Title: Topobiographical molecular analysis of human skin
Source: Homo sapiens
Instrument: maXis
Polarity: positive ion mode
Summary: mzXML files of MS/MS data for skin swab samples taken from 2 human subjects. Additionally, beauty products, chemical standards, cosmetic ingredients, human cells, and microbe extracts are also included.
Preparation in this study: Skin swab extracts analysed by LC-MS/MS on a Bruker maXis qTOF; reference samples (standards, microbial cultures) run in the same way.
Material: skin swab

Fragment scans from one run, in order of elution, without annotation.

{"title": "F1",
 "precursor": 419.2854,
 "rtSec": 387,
 "productMz": [163.0764, 105.0355, 98.9779, 280.1241, 107.0847, 171.1372, 177.1158, 291.1650, 112.0877, 164.0785, 265.1691, 133.0876, 163.8534, 239.1473],
 "I": [100.0, 78.5, 25.8, 25.8, 24.7, 23.7, 23.7, 23.7, 22.6, 22.6, 22.6, 21.5, 21.5, 21.5]}

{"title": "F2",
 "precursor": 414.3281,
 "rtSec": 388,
 "productMz": [271.1542, 272.1602, 397.2926, 398.3076, 163.0755, 121.0648, 414.3239, 291.2305, 353.0135, 356.1807, 147.0749, 263.2302, 298.2675, 95.0848],
 "I": [100.0, 28.5, 22.4, 18.6, 13.8, 11.5, 9.6, 8.7, 7.7, 7.4, 7.0, 7.0, 7.0, 6.7]}

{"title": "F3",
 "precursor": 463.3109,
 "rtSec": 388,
 "productMz": [133.0889, 177.1134, 283.2538, 461.2907, 113.1383, 203.1378, 283.1735, 102.0673, 111.0439, 136.0909, 235.1738, 426.2965, 144.0764, 188.0973],
 "I": [100.0, 56.5, 46.4, 43.5, 34.8, 34.8, 34.8, 33.3, 33.3, 33.3, 33.3, 33.3, 31.9, 31.9]}

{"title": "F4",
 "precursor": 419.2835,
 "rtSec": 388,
 "productMz": [163.0748, 105.0340, 221.8967, 253.2180, 133.0856, 137.0993, 399.2971, 207.0985, 293.1221, 334.7178, 144.0841, 279.2096, 363.1141, 164.0804],
 "I": [100.0, 42.2, 27.7, 26.5, 25.3, 25.3, 25.3, 24.1, 24.1, 24.1, 22.9, 22.9, 22.9, 19.3]}

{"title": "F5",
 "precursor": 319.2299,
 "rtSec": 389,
 "productMz": [179.1057, 163.1527, 199.1649, 303.2263, 209.0918, 135.1185, 317.2029, 261.1876],
 "I": [100.0, 92.3, 92.3, 88.5, 80.8, 76.9, 76.9, 73.1]}

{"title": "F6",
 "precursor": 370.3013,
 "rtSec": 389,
 "productMz": [324.3280, 227.1304, 345.2147, 133.0862, 368.4135, 109.1020, 327.1975, 93.0677, 165.0924, 209.1147, 300.2793, 331.1844, 139.0734, 121.0717],
 "I": [100.0, 63.5, 25.2, 23.3, 23.3, 18.9, 18.9, 15.7, 14.5, 13.8, 13.8, 13.8, 12.6, 12.0]}

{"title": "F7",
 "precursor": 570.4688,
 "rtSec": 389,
 "productMz": [553.4280, 177.1121, 554.4355, 199.1237, 133.0856, 564.9020, 568.4384, 327.2076, 315.2904, 271.2706, 144.0764, 287.1877, 221.1368, 309.1970],
 "I": [100.0, 60.2, 58.5, 51.7, 46.6, 39.8, 34.8, 33.0, 32.2, 31.3, 30.5, 28.8, 28.0, 27.1]}

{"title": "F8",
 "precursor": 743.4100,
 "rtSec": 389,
 "productMz": [483.3673, 484.3706, 729.5306, 245.1389, 268.8105, 283.2648, 151.0213, 126.0996, 125.0954, 227.1324, 314.2799, 134.0881, 165.1614, 485.3726],
 "I": [100.0, 33.8, 9.0, 6.5, 5.4, 5.1, 4.7, 4.5, 4.3, 4.2, 4.2, 4.0, 4.0, 4.0]}

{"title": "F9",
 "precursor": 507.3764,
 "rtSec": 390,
 "productMz": [498.8523, 507.3711, 505.8656, 501.8319, 501.3294, 499.3542, 429.3150, 133.0905, 177.1120, 499.8578, 406.7526, 144.0740, 465.1660, 442.2133],
 "I": [100.0, 98.5, 31.7, 28.4, 28.0, 25.0, 24.6, 13.4, 13.4, 13.1, 12.7, 12.3, 10.8, 10.4]}

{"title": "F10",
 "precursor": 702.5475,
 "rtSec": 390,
 "productMz": [702.5370, 365.1364, 696.4350, 221.1408, 700.5080, 163.0729, 284.2753, 337.1021, 397.2339, 685.4998, 251.1784, 313.2953, 335.1908, 700.5651],
 "I": [100.0, 15.9, 12.1, 11.6, 10.4, 8.7, 8.7, 7.8, 7.2, 7.2, 6.9, 6.9, 6.9, 6.9]}

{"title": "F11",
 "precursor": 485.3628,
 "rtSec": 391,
 "productMz": [476.8391, 477.3411, 482.4039, 483.4085, 479.3233, 479.8274, 483.8493, 395.2294, 177.1119, 384.7353, 384.2361, 392.7497, 133.0838, 466.3867],
 "I": [100.0, 70.3, 41.3, 26.3, 25.7, 25.3, 20.3, 17.3, 17.0, 16.3, 15.0, 15.0, 14.0, 14.0]}

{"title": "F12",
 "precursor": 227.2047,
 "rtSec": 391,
 "productMz": [191.1810, 135.1170, 121.1014, 209.1897, 149.1322, 125.0961, 109.1025, 139.1119, 111.1168, 95.0864, 192.1835, 107.0851, 153.1280, 97.0648],
 "I": [100.0, 72.7, 58.3, 55.9, 43.6, 34.2, 32.7, 31.5, 26.7, 24.3, 21.0, 19.5, 17.1, 15.9]}

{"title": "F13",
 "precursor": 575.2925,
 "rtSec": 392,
 "productMz": [163.0748, 573.3951, 455.3311, 149.0599, 471.3313, 195.0647, 555.4310, 193.0603, 105.0344, 142.9357, 383.2868, 156.0964, 573.2661, 572.4575],
 "I": [100.0, 96.8, 76.3, 63.4, 58.1, 50.5, 45.2, 44.1, 41.9, 39.8, 39.8, 38.7, 35.5, 31.2]}

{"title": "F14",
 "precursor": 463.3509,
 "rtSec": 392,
 "productMz": [454.8297, 457.3071, 455.3293, 461.8366, 362.2300, 371.2282, 370.7361, 177.1119, 461.2898, 457.8083, 221.1374, 276.1576, 446.3191, 446.8224],
 "I": [100.0, 36.1, 35.8, 24.6, 23.6, 18.2, 17.2, 16.9, 15.0, 13.1, 12.8, 11.5, 11.5, 10.9]}

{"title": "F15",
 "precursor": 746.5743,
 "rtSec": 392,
 "productMz": [729.5408, 730.5302, 744.5469, 483.3652, 117.0930, 457.5500, 743.4382, 228.1282, 263.0786, 177.1159, 178.1148, 313.2779, 135.1163, 292.1089],
 "I": [100.0, 71.9, 64.9, 59.7, 50.9, 49.1, 45.6, 43.9, 43.9, 40.4, 40.4, 40.4, 36.8, 36.8]}

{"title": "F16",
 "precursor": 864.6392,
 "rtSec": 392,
 "productMz": [847.5994, 848.5789, 848.6148, 133.0873, 862.6251, 861.6056, 199.1174, 252.1532, 491.2957, 821.5389, 849.5738, 730.5427, 404.8906, 756.3342],
 "I": [100.0, 64.0, 58.0, 45.0, 36.0, 33.0, 25.0, 25.0, 25.0, 25.0, 25.0, 24.0, 23.0, 23.0]}

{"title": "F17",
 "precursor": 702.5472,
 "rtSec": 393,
 "productMz": [702.5371, 685.5088, 686.5120, 687.5044, 133.0841, 177.1106, 284.2654, 297.2485, 221.1392, 687.3904, 123.0750, 166.0903, 227.2009, 271.2639],
 "I": [100.0, 11.4, 7.2, 6.9, 5.0, 4.9, 4.7, 4.5, 3.7, 3.5, 3.4, 3.2, 3.2, 3.2]}

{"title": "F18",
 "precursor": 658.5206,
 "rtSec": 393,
 "productMz": [641.4819, 642.4883, 365.1335, 177.1111, 297.1754, 469.3109, 315.2872, 482.3888, 312.0053, 205.1434, 438.3381, 107.9712, 133.0881, 279.8347],
 "I": [100.0, 56.1, 43.4, 34.7, 20.4, 19.4, 18.4, 16.8, 15.8, 14.3, 14.3, 12.8, 12.2, 12.2]}

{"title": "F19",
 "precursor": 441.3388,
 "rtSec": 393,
 "productMz": [432.8161, 340.2101, 421.3515, 348.7216, 433.3187, 439.2735, 439.8239, 333.1909, 340.7318, 438.3700, 435.7945, 309.1114, 422.3554, 177.1122],
 "I": [100.0, 59.3, 55.6, 48.1, 45.2, 36.3, 36.3, 35.5, 32.6, 31.1, 30.4, 27.4, 27.4, 25.9]}

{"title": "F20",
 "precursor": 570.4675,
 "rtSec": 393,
 "productMz": [553.4305, 133.0875, 554.4349, 371.2256, 221.1372, 177.1134, 568.4420, 269.1498, 555.4285, 472.2772, 486.2190, 538.8402, 195.1202, 199.1230],
 "I": [100.0, 67.7, 42.6, 34.8, 33.5, 27.7, 25.2, 18.1, 18.1, 16.1, 16.1, 16.1, 15.5, 15.5]}

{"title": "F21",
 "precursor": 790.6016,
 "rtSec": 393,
 "productMz": [773.5649, 265.1638, 774.5746, 177.1089, 775.5582, 782.2392, 256.8376, 133.0890, 257.1754, 239.1449, 287.1487, 741.2373, 99.0431, 101.0576],
 "I": [100.0, 43.3, 37.0, 30.7, 29.9, 23.6, 20.5, 19.7, 18.9, 18.1, 18.1, 18.1, 17.3, 17.3]}

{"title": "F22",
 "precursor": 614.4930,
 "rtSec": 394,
 "productMz": [614.4860, 597.4567, 598.4579, 133.0865, 315.2895, 599.4595, 221.1361, 177.1111, 415.2521, 320.2400, 283.1803, 597.5302, 255.2373, 582.3676],
 "I": [100.0, 38.2, 22.8, 15.0, 9.4, 9.4, 9.2, 7.8, 7.8, 5.0, 4.9, 4.9, 4.8, 4.8]}

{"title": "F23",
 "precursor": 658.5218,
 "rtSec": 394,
 "productMz": [641.4833, 561.3957, 365.1387, 543.3889, 459.2797, 562.3995, 265.1614, 451.3365, 199.1874, 563.3992, 482.3825, 642.4928, 142.0862, 429.2490],
 "I": [100.0, 90.1, 68.6, 58.7, 44.6, 31.4, 30.6, 28.1, 24.0, 24.0, 23.1, 22.3, 21.5, 21.5]}

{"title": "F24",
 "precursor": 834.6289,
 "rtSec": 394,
 "productMz": [832.6168, 819.5997, 133.0881, 818.5789, 751.5789, 817.5898, 101.0604, 427.1424, 434.3387, 159.0938, 328.0226, 356.9427, 399.2097, 516.1203],
 "I": [100.0, 89.8, 77.5, 65.3, 55.1, 49.0, 47.0, 47.0, 47.0, 44.9, 44.9, 44.9, 44.9, 44.9]}

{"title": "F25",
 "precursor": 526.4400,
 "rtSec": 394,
 "productMz": [509.4036, 526.4327, 327.2001, 133.0864, 510.4084, 221.1383, 177.1127, 315.2903, 319.1819, 523.3087, 245.1390, 268.7128, 328.2003, 155.1033],
 "I": [100.0, 97.4, 52.6, 35.7, 32.7, 21.1, 15.8, 15.0, 13.9, 13.5, 12.8, 11.7, 11.3, 10.9]}

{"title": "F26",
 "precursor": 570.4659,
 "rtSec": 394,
 "productMz": [570.4583, 553.4329, 554.4261, 371.2293, 133.0846, 177.1106, 568.4410, 271.2617, 221.1431, 372.2298, 309.1916, 222.1407, 315.2918, 327.2037],
 "I": [100.0, 69.7, 30.1, 24.7, 21.5, 21.5, 11.2, 9.2, 8.7, 8.3, 8.1, 7.8, 7.6, 7.6]}

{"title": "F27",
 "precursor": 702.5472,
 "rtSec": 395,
 "productMz": [702.5385, 685.5068, 605.4211, 686.5112, 265.1625, 365.1317, 133.0871, 687.5031, 177.1095, 309.1891, 221.1384, 606.4242, 324.9977, 327.2057],
 "I": [100.0, 18.9, 12.4, 7.3, 4.1, 4.1, 3.4, 3.3, 3.1, 2.8, 2.6, 2.5, 2.1, 2.0]}

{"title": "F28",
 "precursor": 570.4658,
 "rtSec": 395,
 "productMz": [553.4317, 133.0852, 554.4360, 177.1114, 371.2284, 372.2349, 221.1410, 283.1778, 315.2928, 265.1629, 309.1920, 316.2950, 509.4068, 568.4399],
 "I": [100.0, 54.7, 49.8, 41.9, 33.0, 29.5, 23.2, 21.2, 21.2, 18.2, 16.7, 16.7, 16.7, 15.8]}

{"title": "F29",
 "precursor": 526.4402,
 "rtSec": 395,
 "productMz": [509.4045, 327.2018, 510.4071, 177.1129, 133.0866, 315.2912, 328.2113, 271.2653, 127.1129, 239.1472, 245.1379, 223.1409, 223.1720, 113.1319],
 "I": [100.0, 42.9, 37.6, 34.2, 24.7, 16.2, 11.5, 11.1, 10.9, 10.4, 9.2, 8.3, 8.3, 8.1]}

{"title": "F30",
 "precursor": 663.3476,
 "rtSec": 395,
 "productMz": [543.3887, 660.5092, 544.3867, 661.5195, 659.5087, 309.1265, 338.1091, 283.1135, 642.4894, 584.4473, 643.4871, 133.0859, 583.4437, 340.9629],
 "I": [100.0, 42.6, 28.4, 24.7, 23.2, 20.0, 20.0, 18.9, 18.9, 18.4, 17.9, 17.4, 16.8, 15.8]}

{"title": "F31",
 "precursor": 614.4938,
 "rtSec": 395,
 "productMz": [597.4576, 598.4569, 133.0866, 177.1100, 173.1564, 599.4744, 415.2614, 337.1138, 416.2528, 309.1986, 399.3640, 283.2605, 221.1382, 124.0828],
 "I": [100.0, 43.6, 36.7, 33.5, 30.9, 28.7, 23.4, 21.3, 20.8, 16.0, 16.0, 15.4, 14.4, 12.8]}

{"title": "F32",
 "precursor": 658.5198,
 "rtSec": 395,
 "productMz": [641.4838, 561.3986, 642.4802, 177.1120, 315.2851, 459.2812, 127.1466, 133.0842, 562.4059, 227.2369, 460.2817, 255.2278, 563.4078, 643.4877],
 "I": [100.0, 41.7, 33.9, 19.2, 18.2, 14.7, 14.3, 14.0, 14.0, 13.0, 12.4, 10.8, 10.8, 10.8]}

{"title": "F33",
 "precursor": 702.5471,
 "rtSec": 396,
 "productMz": [702.5372, 605.4252, 685.5054, 606.4282, 133.0874, 686.5098, 587.4164, 221.1384, 607.4232, 265.1610, 177.1131, 309.1889, 365.1381, 687.5137],
 "I": [100.0, 17.7, 12.9, 7.5, 7.0, 4.9, 3.8, 3.5, 3.3, 3.2, 2.6, 2.5, 2.4, 2.4]}

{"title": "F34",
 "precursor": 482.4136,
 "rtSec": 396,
 "productMz": [465.3791, 283.1739, 133.0867, 177.1092, 466.3794, 243.1573, 271.2574, 397.2348, 315.2875, 227.2346, 284.1821, 265.1598, 378.2020, 221.1388],
 "I": [100.0, 45.7, 27.9, 15.6, 13.7, 9.4, 8.6, 8.0, 7.4, 7.0, 6.6, 6.4, 6.4, 6.2]}

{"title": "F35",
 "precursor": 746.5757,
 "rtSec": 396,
 "productMz": [649.4478, 729.5322, 650.4473, 651.4622, 283.2623, 730.5443, 133.0882, 315.2811, 631.4376, 729.4411, 219.1217, 117.0908, 353.2148, 289.1803],
 "I": [100.0, 38.6, 35.5, 20.5, 18.1, 16.0, 13.7, 11.6, 11.3, 10.9, 10.6, 10.2, 10.2, 9.2]}

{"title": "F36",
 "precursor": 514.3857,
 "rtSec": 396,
 "productMz": [512.4139, 505.8649, 506.3639, 506.8639, 508.3423, 133.0857, 496.3916, 397.2784, 414.7648, 511.3331, 417.2423, 512.3362, 415.2636, 177.1137],
 "I": [100.0, 92.0, 63.1, 41.3, 36.1, 22.2, 16.2, 14.3, 13.9, 13.9, 13.5, 13.2, 12.8, 11.3]}

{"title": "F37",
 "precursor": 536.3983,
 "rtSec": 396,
 "productMz": [527.8753, 528.3810, 133.0860, 530.8511, 243.1552, 371.2199, 177.1129, 257.2500, 419.2226, 301.2743, 333.1810, 221.1360, 295.6956, 533.3885],
 "I": [100.0, 66.4, 59.1, 36.3, 26.2, 24.8, 24.2, 23.5, 23.5, 22.8, 21.5, 20.8, 20.8, 18.8]}

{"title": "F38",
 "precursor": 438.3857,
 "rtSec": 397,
 "productMz": [421.3505, 239.1495, 133.0855, 422.3556, 177.1101, 221.1334, 195.1229, 173.0977, 265.1657, 151.0922, 175.1448, 423.3485, 241.1551, 127.1488],
 "I": [100.0, 38.6, 36.9, 24.2, 17.7, 15.4, 12.1, 11.8, 11.8, 11.1, 10.8, 9.8, 9.5, 9.1]}

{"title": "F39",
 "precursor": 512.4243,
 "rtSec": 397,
 "productMz": [495.3887, 496.3929, 177.1127, 327.2023, 133.0869, 257.2482, 221.1403, 301.2726, 505.8633, 213.2198, 406.2476, 265.1639, 497.3986, 414.7630],
 "I": [100.0, 33.1, 31.0, 24.4, 18.3, 15.6, 12.1, 10.6, 8.5, 7.6, 7.6, 5.8, 5.7, 5.3]}

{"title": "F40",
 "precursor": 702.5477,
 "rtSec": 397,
 "productMz": [702.5374, 605.4239, 685.5064, 686.5155, 133.0863, 606.4250, 177.1123, 309.1961, 221.1431, 371.2364, 365.1381, 687.5153, 700.4208, 441.5157],
 "I": [100.0, 19.9, 17.8, 9.4, 9.1, 6.4, 3.4, 3.3, 3.2, 2.9, 2.8, 2.7, 2.3, 2.2]}

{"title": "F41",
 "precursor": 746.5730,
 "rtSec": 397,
 "productMz": [746.5633, 649.4494, 729.5316, 650.4512, 730.5413, 265.1619, 283.2648, 631.4337, 651.4602, 177.1130, 353.2265, 133.0872, 234.1504, 742.4396],
 "I": [100.0, 31.7, 15.8, 10.8, 6.8, 5.3, 4.8, 4.5, 4.4, 3.4, 3.4, 3.2, 2.9, 2.6]}

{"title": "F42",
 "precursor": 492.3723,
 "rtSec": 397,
 "productMz": [483.8514, 484.3535, 392.7488, 486.3306, 133.0848, 486.8318, 221.1367, 395.2304, 484.8518, 327.2039, 177.1138, 393.2521, 487.3306, 257.2474],
 "I": [100.0, 40.4, 39.1, 30.5, 28.6, 24.5, 20.3, 19.5, 19.0, 13.5, 12.8, 12.2, 11.5, 10.2]}

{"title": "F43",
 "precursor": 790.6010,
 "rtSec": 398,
 "productMz": [693.4771, 694.4808, 773.5619, 774.5651, 127.1511, 787.4694, 133.0869, 782.9958, 705.4680, 611.3112, 775.5772, 141.1184, 271.2512, 177.1072],
 "I": [100.0, 33.6, 17.0, 13.3, 10.6, 9.6, 8.6, 7.2, 6.7, 6.4, 6.4, 6.2, 6.2, 5.9]}

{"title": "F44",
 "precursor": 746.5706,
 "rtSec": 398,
 "productMz": [746.5636, 729.5383, 177.1112, 649.4511, 730.5413, 283.2693, 133.0869, 221.1356, 686.5285, 182.2056, 431.2699, 650.4534, 171.1008, 590.7240],
 "I": [100.0, 19.9, 9.4, 8.7, 7.5, 5.7, 5.0, 4.4, 4.0, 3.7, 3.6, 3.5, 3.2, 3.2]}

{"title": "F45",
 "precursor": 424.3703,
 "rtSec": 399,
 "productMz": [407.3371, 239.1498, 133.0871, 408.3411, 177.1122, 257.2487, 258.2463, 301.2750, 221.1364, 240.1535, 195.1251, 151.0983, 134.0881, 169.1951],
 "I": [100.0, 40.4, 25.6, 24.2, 14.1, 7.3, 5.9, 5.7, 5.2, 4.8, 4.5, 4.1, 3.9, 3.6]}

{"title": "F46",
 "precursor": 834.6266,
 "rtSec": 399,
 "productMz": [834.6147, 817.5839, 818.5950, 133.0856, 737.4994, 738.5073, 832.5038, 283.2627, 271.2643, 739.5237, 175.0958, 177.1097, 485.2901, 417.2286],
 "I": [100.0, 6.5, 5.9, 5.7, 3.4, 3.2, 3.2, 2.5, 2.4, 2.4, 2.3, 2.1, 2.1, 2.0]}

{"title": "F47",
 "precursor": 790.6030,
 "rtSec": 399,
 "productMz": [773.5627, 265.1650, 283.2588, 693.4742, 774.5633, 177.1136, 221.1408, 591.3618, 353.2190, 309.1989, 694.4696, 732.8928, 367.2327, 429.1709],
 "I": [100.0, 27.1, 26.2, 26.2, 23.3, 20.0, 19.0, 18.1, 16.7, 14.8, 14.8, 13.3, 12.9, 12.4]}

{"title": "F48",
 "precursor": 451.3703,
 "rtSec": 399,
 "productMz": [133.0857, 177.1128, 283.1764, 213.2205, 407.3402, 257.2487, 351.1991, 221.1383, 210.1162, 127.1473, 284.1803, 363.3111, 301.2759, 442.2996],
 "I": [100.0, 85.3, 50.0, 37.5, 32.3, 25.8, 25.2, 24.8, 23.5, 16.7, 15.7, 14.5, 14.2, 13.2]}

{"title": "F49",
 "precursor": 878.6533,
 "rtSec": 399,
 "productMz": [878.6413, 861.6115, 781.5312, 177.1152, 862.6097, 283.2653, 413.1885, 133.0890, 227.0499, 115.0709, 311.2892, 353.2226, 390.9232, 456.3385],
 "I": [100.0, 11.2, 6.6, 6.2, 5.1, 4.7, 3.7, 3.3, 2.7, 2.6, 2.6, 2.6, 2.6, 2.6]}

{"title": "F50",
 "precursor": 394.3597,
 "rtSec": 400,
 "productMz": [377.3279, 195.1235, 378.3287, 133.0865, 177.1121, 196.1238, 379.3369, 311.2577, 271.2627, 151.0962, 146.1051, 199.1285, 129.0886, 134.0967],
 "I": [100.0, 75.6, 22.0, 20.6, 18.4, 12.5, 11.8, 8.3, 7.8, 6.6, 6.4, 6.4, 5.9, 5.4]}

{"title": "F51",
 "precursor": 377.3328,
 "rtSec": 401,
 "productMz": [363.3104, 133.0860, 195.1227, 257.2444, 177.1111, 151.0960, 213.2254, 161.1340, 199.1397, 107.0788, 127.1443, 139.1156, 153.0930, 214.2228],
 "I": [100.0, 36.1, 34.5, 14.1, 11.6, 10.2, 4.9, 4.7, 4.5, 4.3, 4.3, 4.1, 4.1, 4.1]}

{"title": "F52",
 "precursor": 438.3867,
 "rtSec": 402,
 "productMz": [421.3527, 239.1492, 133.0877, 422.3560, 183.2125, 177.1129, 271.2620, 221.1364, 240.1504, 340.2096, 315.2898, 406.2636, 151.0971, 423.3574],
 "I": [100.0, 89.5, 26.0, 21.0, 18.9, 10.8, 9.8, 9.1, 7.9, 7.9, 7.6, 7.2, 7.1, 7.1]}

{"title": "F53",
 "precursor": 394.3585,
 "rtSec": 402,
 "productMz": [195.1239, 377.3263, 378.3292, 177.1141, 196.1274, 183.2091, 133.0864, 271.2609, 325.1915, 311.2506, 107.0744, 331.1772, 186.0633, 367.1906],
 "I": [100.0, 100.0, 41.1, 19.6, 18.8, 13.1, 11.3, 9.8, 9.2, 7.7, 7.1, 6.5, 6.2, 6.2]}

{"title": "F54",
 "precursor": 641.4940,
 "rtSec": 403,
 "productMz": [337.1044, 133.0863, 459.2812, 341.1731, 177.1118, 325.1979, 315.2895, 221.1375, 265.1668, 326.2045, 283.2620, 342.1793, 117.0903, 338.1102],
 "I": [100.0, 91.9, 84.1, 67.5, 66.1, 62.9, 42.4, 29.0, 23.0, 22.6, 21.6, 20.5, 19.8, 19.8]}

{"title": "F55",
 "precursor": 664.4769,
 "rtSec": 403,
 "productMz": [365.1339, 325.1989, 283.2610, 660.5224, 366.1364, 661.5212, 326.1933, 643.4851, 661.4679, 477.3603, 648.4249, 117.0929, 145.0805, 177.1264],
 "I": [100.0, 89.5, 52.9, 26.9, 20.1, 16.4, 14.6, 14.6, 14.1, 11.4, 11.0, 10.5, 10.5, 10.5]}

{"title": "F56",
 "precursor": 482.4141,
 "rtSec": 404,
 "productMz": [465.3787, 283.1749, 466.3830, 133.0867, 284.1796, 177.1127, 183.2119, 315.2827, 221.1381, 467.3776, 117.0908, 175.0949, 243.1460, 123.0486],
 "I": [100.0, 75.9, 31.5, 23.9, 19.3, 14.3, 11.6, 9.8, 8.3, 7.3, 5.5, 4.8, 4.8, 4.6]}

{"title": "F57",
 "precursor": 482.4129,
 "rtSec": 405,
 "productMz": [465.3790, 283.1755, 482.4057, 466.3818, 133.0860, 177.1123, 284.1780, 271.2628, 467.3824, 221.1382, 315.2875, 265.1635, 285.1783, 195.1245],
 "I": [100.0, 85.4, 39.3, 30.7, 24.3, 19.2, 18.2, 6.0, 6.0, 5.3, 5.2, 4.7, 4.1, 3.7]}

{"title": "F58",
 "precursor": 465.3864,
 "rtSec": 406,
 "productMz": [283.1770, 133.0869, 465.3809, 177.1115, 271.2621, 227.2365, 239.1477, 183.2125, 195.1242, 265.1630, 178.1174, 141.1680, 350.2546, 297.2416],
 "I": [100.0, 72.9, 50.2, 32.4, 22.3, 21.1, 21.1, 17.8, 17.8, 14.2, 13.8, 11.7, 11.3, 10.9]}

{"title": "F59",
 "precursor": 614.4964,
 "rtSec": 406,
 "productMz": [597.4567, 598.4609, 415.2526, 133.0872, 221.1376, 177.1147, 315.2876, 327.2011, 265.1682, 309.1897, 599.4715, 283.2687, 271.2607, 316.2894],
 "I": [100.0, 36.2, 35.4, 20.7, 18.7, 18.3, 16.1, 13.7, 11.4, 11.2, 10.6, 9.5, 8.1, 7.8]}

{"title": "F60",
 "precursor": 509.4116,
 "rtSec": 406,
 "productMz": [327.2001, 133.0859, 239.1544, 255.2335, 177.1109, 283.1730, 348.2406, 328.2051, 89.0592, 256.2338, 183.2101, 191.1361, 271.2591, 490.3969],
 "I": [100.0, 43.0, 23.7, 19.3, 17.7, 17.4, 16.5, 16.1, 14.9, 11.4, 11.1, 10.4, 10.4, 10.1]}

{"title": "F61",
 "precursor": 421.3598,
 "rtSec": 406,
 "productMz": [239.1483, 133.0862, 177.1140, 195.1254, 183.2090, 227.2408, 151.0953, 377.3276, 117.0895, 240.1503, 351.2674, 109.0709, 111.1173, 226.2417],
 "I": [100.0, 63.3, 23.3, 22.7, 18.6, 16.8, 12.4, 11.2, 9.9, 9.3, 7.5, 7.1, 7.1, 7.1]}

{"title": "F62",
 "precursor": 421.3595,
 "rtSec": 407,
 "productMz": [239.1498, 133.0865, 240.1520, 421.3551, 177.1112, 329.1572, 185.0808, 127.1479, 213.0756, 214.0851, 377.3295, 134.0923, 271.2676, 183.2108],
 "I": [100.0, 59.3, 28.3, 27.1, 22.6, 11.3, 11.1, 9.8, 8.3, 8.3, 7.9, 7.7, 7.1, 6.9]}

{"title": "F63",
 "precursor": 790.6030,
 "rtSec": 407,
 "productMz": [773.5581, 283.2632, 133.0858, 783.0076, 284.2655, 785.4930, 117.0924, 783.5049, 774.5665, 775.5639, 573.3655, 315.2853, 271.2621, 525.2815],
 "I": [100.0, 83.5, 51.1, 50.4, 40.6, 33.9, 32.3, 31.6, 27.8, 27.1, 23.3, 22.6, 21.8, 21.8]}

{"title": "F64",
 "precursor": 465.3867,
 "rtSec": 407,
 "productMz": [283.1745, 133.0856, 177.1112, 255.2336, 195.1239, 421.3521, 183.2101, 239.1495, 284.1808, 315.2894, 113.1425, 127.1462, 109.1020, 111.0481],
 "I": [100.0, 48.4, 29.2, 25.3, 20.3, 17.4, 16.4, 14.2, 11.7, 11.7, 10.7, 10.3, 9.6, 9.3]}

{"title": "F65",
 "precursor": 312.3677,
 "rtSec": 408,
 "productMz": [312.3633, 149.0604, 297.2497, 239.2381, 297.1731, 139.1532, 271.2675, 121.1100, 221.2310, 278.1046, 248.2442, 302.1703, 268.2666, 107.0837],
 "I": [100.0, 4.5, 3.1, 2.3, 1.9, 1.7, 1.6, 1.5, 1.5, 1.5, 1.4, 1.4, 1.3, 1.3]}

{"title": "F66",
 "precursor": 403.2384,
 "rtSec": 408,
 "productMz": [400.3120, 185.0813, 401.3157, 259.1564, 213.0749, 129.0190, 217.0348, 157.0137, 218.0393, 273.0917, 139.0029, 360.6824, 383.1779, 333.1993],
 "I": [100.0, 82.2, 52.7, 36.0, 29.1, 24.0, 23.6, 22.5, 15.9, 14.3, 14.0, 11.2, 11.2, 10.5]}

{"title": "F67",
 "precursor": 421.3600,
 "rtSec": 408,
 "productMz": [239.1494, 133.0868, 177.1126, 129.0213, 185.0844, 240.1517, 195.1216, 157.0151, 151.0973, 329.1619, 259.1538, 273.0945, 294.1251, 361.2230],
 "I": [100.0, 47.0, 28.2, 19.5, 15.7, 14.6, 13.6, 13.2, 12.5, 12.5, 12.2, 12.2, 12.2, 10.8]}

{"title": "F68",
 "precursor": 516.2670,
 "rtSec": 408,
 "productMz": [177.0907, 513.3530, 105.0337, 514.3608, 377.1948, 321.1708, 283.2640, 145.0661, 178.0936, 397.2676, 414.7573, 417.2271, 122.0582, 164.9929],
 "I": [100.0, 33.8, 20.8, 20.2, 11.3, 10.6, 7.6, 7.4, 6.9, 6.9, 6.1, 6.1, 5.6, 5.6]}

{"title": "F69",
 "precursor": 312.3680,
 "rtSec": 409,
 "productMz": [149.0601, 247.2336, 297.2445, 179.1405, 182.9175, 123.1126, 279.2404, 111.1174, 219.1807, 92.0255, 119.0871, 292.1226, 123.0795, 163.1087],
 "I": [100.0, 54.7, 43.8, 42.2, 42.2, 39.1, 39.1, 37.5, 37.5, 35.9, 35.9, 35.9, 34.4, 34.4]}

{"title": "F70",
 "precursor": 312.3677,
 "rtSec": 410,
 "productMz": [312.3632, 135.0424, 149.0615, 241.1938, 297.2692, 131.9848, 229.0766, 266.2581, 275.2409, 208.1357, 251.2007, 105.0313, 272.0245, 290.6835],
 "I": [100.0, 3.0, 1.8, 1.7, 1.1, 1.0, 1.0, 1.0, 1.0, 1.0, 1.0, 0.9, 0.9, 0.9]}

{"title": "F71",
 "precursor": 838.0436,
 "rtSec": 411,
 "productMz": [836.0544, 283.2638, 835.6146, 834.6102, 835.5483, 133.0862, 177.1120, 243.1264, 113.1340, 284.2679, 393.2009, 199.0948, 312.3607, 751.9439],
 "I": [100.0, 93.4, 78.2, 69.6, 48.6, 22.2, 19.1, 14.8, 13.6, 13.6, 12.8, 12.1, 12.1, 12.1]}

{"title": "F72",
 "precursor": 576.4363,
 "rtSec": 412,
 "productMz": [413.3770, 414.3833, 395.3698, 283.2634, 557.4180, 133.0902, 534.3294, 191.1018, 161.1315, 189.1294, 573.3958, 573.4548, 415.3881, 487.9650],
 "I": [100.0, 66.2, 31.5, 27.4, 25.6, 20.1, 18.3, 17.8, 16.4, 13.7, 13.2, 12.8, 12.3, 12.3]}

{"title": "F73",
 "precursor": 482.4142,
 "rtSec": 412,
 "productMz": [465.3776, 283.1754, 466.3821, 133.0872, 177.1134, 284.1786, 315.2944, 221.1402, 183.2097, 467.3806, 239.1480, 285.1817, 271.2631, 421.3595],
 "I": [100.0, 82.2, 22.9, 18.9, 17.0, 15.1, 7.6, 7.4, 5.7, 5.6, 4.4, 4.1, 3.9, 3.4]}

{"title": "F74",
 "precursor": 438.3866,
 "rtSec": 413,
 "productMz": [239.1498, 421.3522, 133.0867, 422.3544, 177.1123, 240.1516, 127.1488, 221.1402, 183.2068, 134.0908, 151.0955],
 "I": [100.0, 66.5, 15.8, 11.9, 8.4, 7.1, 4.4, 3.8, 3.4, 3.2, 3.2]}

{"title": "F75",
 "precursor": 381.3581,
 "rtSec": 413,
 "productMz": [133.0993, 105.0698, 117.0692, 159.1155, 123.1167, 157.1026, 161.1339, 287.2732, 145.0988, 109.1032, 187.1450, 196.0210, 213.1648, 111.1152],
 "I": [100.0, 88.7, 86.8, 83.0, 75.4, 73.6, 71.7, 71.7, 69.8, 67.9, 64.1, 60.4, 60.4, 56.6]}

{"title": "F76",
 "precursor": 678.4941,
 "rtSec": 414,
 "productMz": [678.4841, 365.1352, 672.9460, 366.1399, 283.2653, 664.4366, 675.5410, 308.7408, 363.1975, 119.0892, 676.9330, 205.1604, 256.1592, 269.1040],
 "I": [100.0, 27.7, 20.7, 15.2, 12.8, 12.0, 10.5, 7.9, 7.9, 7.6, 7.6, 7.3, 7.0, 7.0]}

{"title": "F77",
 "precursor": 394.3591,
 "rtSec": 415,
 "productMz": [195.1231, 377.3263, 133.0868, 378.3278, 177.1117, 196.1250, 151.0959, 183.2125, 113.1290],
 "I": [100.0, 63.7, 20.9, 20.5, 15.4, 10.7, 5.8, 3.4, 3.1]}

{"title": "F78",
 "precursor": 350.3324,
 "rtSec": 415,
 "productMz": [151.0971, 152.1017, 333.2983, 133.0866, 127.1501, 119.0882, 183.2108, 334.2972, 331.2678, 335.3037, 271.2674, 107.0929, 227.2297, 348.2482],
 "I": [100.0, 14.5, 12.5, 11.7, 6.4, 5.6, 5.3, 5.3, 5.0, 4.2, 4.0, 3.8, 3.8, 3.7]}

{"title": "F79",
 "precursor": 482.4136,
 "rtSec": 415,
 "productMz": [465.3795, 283.1745, 466.3824, 133.0854, 177.1127, 284.1783, 221.1389, 183.2112, 271.2619, 285.1865, 315.2910, 272.2675, 467.3884, 195.1245],
 "I": [100.0, 59.3, 31.9, 23.3, 10.0, 10.0, 9.1, 7.2, 6.8, 6.2, 5.0, 4.4, 4.3, 3.7]}

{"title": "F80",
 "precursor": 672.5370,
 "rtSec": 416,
 "productMz": [231.1962, 173.1535, 655.4965, 115.1108, 289.2397, 347.2792, 233.1792, 656.4942, 255.2290, 355.2867, 131.0727, 191.1802, 252.2131, 284.2654],
 "I": [100.0, 84.5, 66.4, 41.8, 32.8, 28.7, 27.9, 25.4, 24.6, 23.0, 19.7, 19.7, 18.9, 18.9]}

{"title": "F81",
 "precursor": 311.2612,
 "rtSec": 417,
 "productMz": [309.1310, 288.2346, 309.2058, 174.0626, 186.9431, 251.2732, 290.8869, 211.1669, 231.9230, 297.1801, 309.2451, 135.0516, 291.2311],
 "I": [100.0, 38.7, 37.1, 32.3, 32.3, 32.3, 32.3, 30.6, 30.6, 30.6, 25.8, 24.2, 22.6]}

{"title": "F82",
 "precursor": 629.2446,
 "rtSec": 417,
 "productMz": [125.0993, 164.0763, 300.2589, 283.2639, 301.1449, 296.2007, 311.3000, 453.2310, 460.2800, 377.3366, 445.3716, 625.4407, 161.0963, 185.9794],
 "I": [100.0, 89.5, 76.3, 73.7, 63.1, 60.5, 57.9, 57.9, 57.9, 55.3, 55.3, 55.3, 52.6, 52.6]}

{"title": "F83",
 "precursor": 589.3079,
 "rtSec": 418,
 "productMz": [569.3767, 551.3647, 303.1837, 371.2997, 546.3598, 282.1303, 469.3500, 243.1199, 570.3814, 239.0860, 309.2092, 337.1703, 380.3121, 528.3513],
 "I": [100.0, 90.8, 78.9, 68.4, 68.4, 65.7, 63.2, 57.9, 57.9, 55.2, 52.6, 51.3, 50.0, 50.0]}

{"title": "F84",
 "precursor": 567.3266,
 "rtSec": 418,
 "productMz": [487.3608, 488.3633, 553.4315, 554.4322, 489.3611, 546.3587, 565.3877, 280.1340, 315.2934, 371.2280, 282.1273, 327.2007, 133.0833, 407.3825],
 "I": [100.0, 32.6, 22.8, 5.1, 4.9, 4.7, 4.3, 3.9, 3.9, 3.7, 3.6, 3.5, 3.4, 3.4]}

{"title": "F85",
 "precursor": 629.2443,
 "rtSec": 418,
 "productMz": [163.0755, 261.1116, 431.3895, 164.0762, 283.2631, 249.1911, 607.3309, 352.1921, 231.0577, 121.1011, 333.2791, 147.0483, 479.3170, 627.3259],
 "I": [100.0, 100.0, 97.1, 94.3, 94.3, 80.0, 80.0, 77.2, 71.4, 68.6, 68.6, 65.7, 65.7, 65.7]}

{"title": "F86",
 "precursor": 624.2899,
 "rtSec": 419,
 "productMz": [163.0758, 105.0336, 164.0789, 221.1172, 369.1336, 106.0382, 621.3881, 371.2604, 487.3576, 427.1733, 370.1317, 392.1822, 237.0985, 255.2230],
 "I": [100.0, 41.5, 35.5, 15.1, 11.1, 10.9, 9.9, 7.4, 7.4, 7.2, 6.9, 6.7, 6.4, 6.4]}

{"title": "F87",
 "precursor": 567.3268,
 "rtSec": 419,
 "productMz": [487.3605, 488.3636, 553.4301, 489.3650, 371.2272, 133.0878, 565.3754, 551.3560, 554.4332, 465.3824, 97.1018, 564.3680, 548.3843, 91.0553],
 "I": [100.0, 33.1, 23.3, 10.3, 9.1, 7.8, 5.9, 5.5, 5.4, 5.2, 4.7, 4.7, 4.2, 3.5]}

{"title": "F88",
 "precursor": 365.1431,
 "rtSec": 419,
 "productMz": [303.1511, 201.1466, 285.1367, 167.0422, 327.2440, 339.1738, 107.0744, 251.0504, 319.1487, 195.1841, 363.2771, 321.2952, 114.9706, 127.1533],
 "I": [100.0, 72.9, 59.3, 47.5, 47.5, 45.8, 44.1, 44.1, 44.1, 40.7, 40.7, 39.0, 37.3, 37.3]}

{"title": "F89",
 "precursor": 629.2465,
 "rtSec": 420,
 "productMz": [513.3718, 261.1084, 141.1152, 163.0755, 626.3505, 626.4750, 549.3810, 210.1194, 609.4667, 333.2464, 160.9549, 403.3436, 601.3339, 627.2883],
 "I": [100.0, 87.7, 75.5, 69.4, 65.3, 59.2, 57.1, 55.1, 55.1, 53.0, 51.0, 51.0, 51.0, 51.0]}

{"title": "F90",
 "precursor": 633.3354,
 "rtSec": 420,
 "productMz": [630.2377, 513.3756, 631.2321, 631.4061, 265.1061, 529.3672, 221.0792, 283.2629, 117.0930, 530.3764, 141.1172, 237.0694, 465.3183, 142.9404],
 "I": [100.0, 86.6, 59.9, 34.7, 26.2, 20.3, 18.3, 17.8, 16.8, 15.8, 15.3, 15.3, 15.3, 14.4]}

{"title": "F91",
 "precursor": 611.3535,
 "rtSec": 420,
 "productMz": [531.3878, 532.3889, 533.3859, 111.1195, 157.8250, 315.2975, 604.7126, 191.1087, 415.2789, 312.2934, 341.1577, 177.1106, 267.1753, 368.2316],
 "I": [100.0, 42.8, 11.2, 7.9, 7.9, 7.9, 7.9, 7.6, 7.3, 7.0, 7.0, 6.7, 6.7, 6.7]}
